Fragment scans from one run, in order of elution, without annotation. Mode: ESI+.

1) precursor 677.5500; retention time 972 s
186.078   127
185.077   276
184.073   999

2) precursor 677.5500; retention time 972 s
659.540   142
186.051   148
185.046   313
184.047   999

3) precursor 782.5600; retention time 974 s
697.513   141
185.984   40
185.007   192
184.030   999

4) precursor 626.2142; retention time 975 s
550.594   24
531.666   27
429.088   48
419.873   24
371.100   34
359.029   166
355.070   999
341.018   216
299.061   275
285.010   294
283.262   62
281.051   305
273.168   21
266.999   133
237.078   51
225.042   131
223.064   381
207.033   45
172.957   24
166.138   24
153.899   26
149.046   45
131.085   29
117.072   27
91.054   27

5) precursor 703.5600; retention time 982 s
685.559   107
684.606   46
186.084   112
185.011   271
184.010   999

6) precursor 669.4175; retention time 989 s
651.559   37
650.695   53
613.577   35
611.413   999
593.658   47
560.968   20
545.517   264
544.419   105
543.388   64
537.458   55
533.132   23
519.657   41
493.456   28
386.437   20
343.267   43
323.148   77
311.366   24
171.214   25
159.960   49

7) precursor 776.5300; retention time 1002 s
717.447   42
593.455   334
571.473   53
285.243   29
186.078   52
185.077   179
184.073   999
146.982   169
125.000   35

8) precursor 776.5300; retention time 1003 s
717.445   999
593.489   190
185.088   51
184.022   194

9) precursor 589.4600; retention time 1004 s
572.350   57
571.523   527
570.663   152
557.613   34
553.526   82
545.405   41
531.445   999
530.809   124
529.212   103
527.474   35
519.078   23
515.356   42
513.215   57
504.218   25
501.444   48
496.202   28
495.363   69
493.769   41
475.503   40
471.264   37
459.425   24
441.088   51
438.107   39
420.073   29
367.142   35
363.277   30
357.246   37
353.026   42
339.305   29
328.924   25
313.254   84
311.225   51
273.301   37
207.181   31
169.190   28
138.984   30

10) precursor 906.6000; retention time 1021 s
889.638   144
888.679   108
887.783   33
881.448   32
875.434   28
871.720   99
868.607   29
848.596   59
831.753   38
830.608   81
825.961   47
713.974   46
697.529   45
649.820   26
646.563   276
645.581   46
628.502   325
627.501   999
621.339   25
603.264   26
602.149   27
564.432   26
521.091   25
503.134   26
501.340   31
498.369   36
479.253   32
464.990   32
436.105   28
430.232   31
429.065   120
342.204   32
341.304   163
286.893   118
269.014   51
217.926   36

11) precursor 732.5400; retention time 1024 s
591.493   37
186.110   109
185.037   303
184.025   999

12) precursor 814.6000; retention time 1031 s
756.454   180
755.409   91
629.448   999
628.505   231
627.485   135

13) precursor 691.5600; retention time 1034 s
186.078   109
185.077   261
184.073   999

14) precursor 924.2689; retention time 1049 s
747.705   36
692.029   41
627.148   42
526.333   52
518.748   39
504.005   37
467.313   49
429.088   94
414.478   41
374.754   37
359.029   348
355.070   999
341.018   440
299.062   248
285.010   347
281.051   284
266.998   161
225.044   148
223.064   125
221.083   64
198.062   32
184.073   81
149.045   114

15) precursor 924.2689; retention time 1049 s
889.104   703
888.060   115
886.913   30
863.422   20
806.650   56
803.721   27
651.082   73
577.109   53
519.087   94
503.111   105
502.422   24
445.067   218
429.069   999
371.072   284
358.891   45
355.072   603
341.009   175
324.954   30
298.957   25
295.148   21
284.992   32
281.053   110
268.944   21
266.999   70
223.137   25

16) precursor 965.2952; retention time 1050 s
965.283   269
949.640   234
948.959   277
947.644   170
906.474   214
905.135   52
890.805   45
881.549   999
880.560   449
879.625   155
872.865   170
868.981   120
863.513   85
862.390   100
834.560   114
830.615   400
829.601   352
828.442   228
821.481   75
817.959   104
804.788   182
803.550   47
802.475   380
778.575   277
777.479   62
740.424   220
679.090   96
668.453   151
640.788   50
625.386   190
589.277   60
526.376   62
524.312   133
508.269   108
440.983   58
219.200   46

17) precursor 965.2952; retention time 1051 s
956.521   84
948.830   152
947.549   469
915.728   63
907.584   128
906.549   100
904.634   139
890.663   72
883.477   76
880.518   236
879.576   999
862.465   85
837.607   132
832.576   102
829.530   383
828.565   785
819.594   118
804.611   103
803.625   178
802.620   696
795.774   99
781.041   418
742.400   54
719.696   55
686.537   52
680.284   98
662.504   91
650.430   68
604.688   77
590.293   69
581.316   75
557.703   92
552.519   69
502.383   54
443.231   153
374.845   94

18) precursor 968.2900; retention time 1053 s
951.732   190
950.750   232
942.535   94
929.526   45
925.447   328
924.684   64
909.564   52
883.686   51
882.634   999
846.530   153
839.529   141
828.609   52
827.599   66
825.841   31
820.798   62
819.285   42
806.849   86
805.863   40
803.760   31
802.701   207
780.953   33
780.344   127
778.666   30
772.543   56
770.472   46
712.365   60
687.172   37
608.157   83
522.740   57
479.346   60
478.520   121
353.065   43
348.204   55
311.344   46
276.172   66
265.152   77

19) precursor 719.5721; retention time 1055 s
701.513   186
595.465   140
184.890   25
184.013   999

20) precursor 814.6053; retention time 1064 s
629.543   134
526.329   54
525.309   64
524.318   96
503.333   175
502.329   467
454.831   53
443.261   55
395.300   46
376.895   49
324.772   47
301.872   52
280.810   43
184.074   999
160.117   40
150.036   43
132.178   43
125.000   80
104.106   54
94.898   47

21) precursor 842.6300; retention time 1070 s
842.626   102
828.755   34
824.585   119
813.625   37
806.451   36
805.526   272
804.529   999
802.640   32
798.608   28
796.528   29
786.467   31
784.623   515
783.281   413
778.598   32
771.538   47
757.573   101
756.540   130
745.681   32
738.495   29
731.421   28
723.479   48
720.967   31
702.524   31
680.634   110
666.472   38
659.379   87
657.629   62
630.631   89
629.601   86
603.532   35
600.290   116
599.455   33
539.781   31
503.424   51
502.366   62
184.046   39

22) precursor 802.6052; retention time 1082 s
743.448   76
715.328   32
683.459   75
678.537   35
619.468   372
597.488   74
533.135   47
506.334   28
503.329   46
502.330   88
445.217   75
444.218   175
381.653   37
323.143   31
311.210   30
288.030   28
278.941   33
232.031   30
185.077   54
184.073   999
172.812   33
158.949   38
158.866   31
146.982   194
134.945   29
124.999   38

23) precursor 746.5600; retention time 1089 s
728.516   28
622.474   115
621.536   23
385.202   25
362.258   67
185.973   76
184.999   254
183.975   999

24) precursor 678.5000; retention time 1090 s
537.479   999
536.475   137
535.471   95
254.255   25
253.253   25
210.194   30
209.190   42
184.073   397
133.085   26
123.117   23
121.101   29
109.101   40
97.101   20
95.085   33

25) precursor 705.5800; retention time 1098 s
186.078   105
185.077   269
184.073   999
125.000   21

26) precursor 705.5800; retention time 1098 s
687.532   120
686.514   60
186.017   108
184.999   307
184.030   999

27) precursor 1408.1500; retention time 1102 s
888.517   154
887.544   665
886.571   579
718.510   38
717.484   41
705.475   155
704.486   999
703.506   937
686.511   28
685.473   25

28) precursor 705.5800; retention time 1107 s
186.078   101
185.077   268
184.073   999
125.000   20

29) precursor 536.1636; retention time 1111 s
503.109   34
415.037   544
359.029   124
355.071   32
344.977   177
341.018   163
326.966   120
299.062   739
281.051   999
239.095   47
225.043   35
223.064   112
221.085   142
167.056   72
149.045   506
147.066   128

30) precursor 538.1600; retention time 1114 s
505.105   74
417.035   952
416.038   132
415.037   149
361.027   177
360.030   40
359.028   68
357.069   47
346.975   211
345.977   86
344.977   76
343.016   204
342.019   60
341.020   69
328.964   175
327.968   47
326.963   69
301.059   748
300.062   304
299.062   674
283.049   999
282.052   372
281.051   850
241.093   46
239.096   53
225.059   81
224.064   36
223.065   157
222.085   48
221.085   176
167.055   101
151.042   214
150.044   101
149.045   839
148.065   28
147.066   184

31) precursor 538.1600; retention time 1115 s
521.052   999
505.075   420
504.036   25
301.050   29
299.051   28
283.060   116
282.080   52
281.075   73

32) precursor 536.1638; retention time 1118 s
503.107   37
415.037   573
359.029   107
355.070   28
344.977   182
341.018   157
326.966   113
299.062   752
281.051   999
239.095   49
225.043   35
223.064   115
221.085   141
167.056   76
149.045   528
147.066   125

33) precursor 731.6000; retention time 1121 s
713.605   176
186.039   128
184.996   286
183.993   999

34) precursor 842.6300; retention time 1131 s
824.671   26
805.540   93
804.507   292
784.528   999
783.503   281
659.438   36
657.504   22

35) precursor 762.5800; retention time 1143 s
187.082   109
186.078   449
185.077   417
184.074   999
125.000   45

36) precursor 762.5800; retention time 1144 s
187.116   103
186.034   499
185.039   503
184.052   999

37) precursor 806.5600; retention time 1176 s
806.568   368
747.494   600
623.502   999
601.520   247
491.254   26
184.074   47
146.982   428

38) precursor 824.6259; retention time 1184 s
807.681   26
806.698   62
795.221   22
766.707   999
765.516   791
764.699   97
641.548   115
528.307   26
185.036   23
184.046   175

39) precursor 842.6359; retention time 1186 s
784.593   999
783.498   257
782.584   32
659.465   32
657.549   107
550.393   33
458.275   78
385.310   29
184.014   110

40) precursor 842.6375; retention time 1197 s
824.792   41
812.711   20
811.838   27
784.612   743
783.549   999
782.524   79
775.837   20
757.612   32
750.417   27
701.629   38
672.832   23
659.768   47
657.582   513
561.491   23
528.556   22
464.410   43
462.381   102
458.370   92
184.152   48

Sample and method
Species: Homo sapiens
Mass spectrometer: LTQ Velos ETD
Material: blood plasma
Clinical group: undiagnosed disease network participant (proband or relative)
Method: LC-MS/MS lipidomics, positive mode
Study: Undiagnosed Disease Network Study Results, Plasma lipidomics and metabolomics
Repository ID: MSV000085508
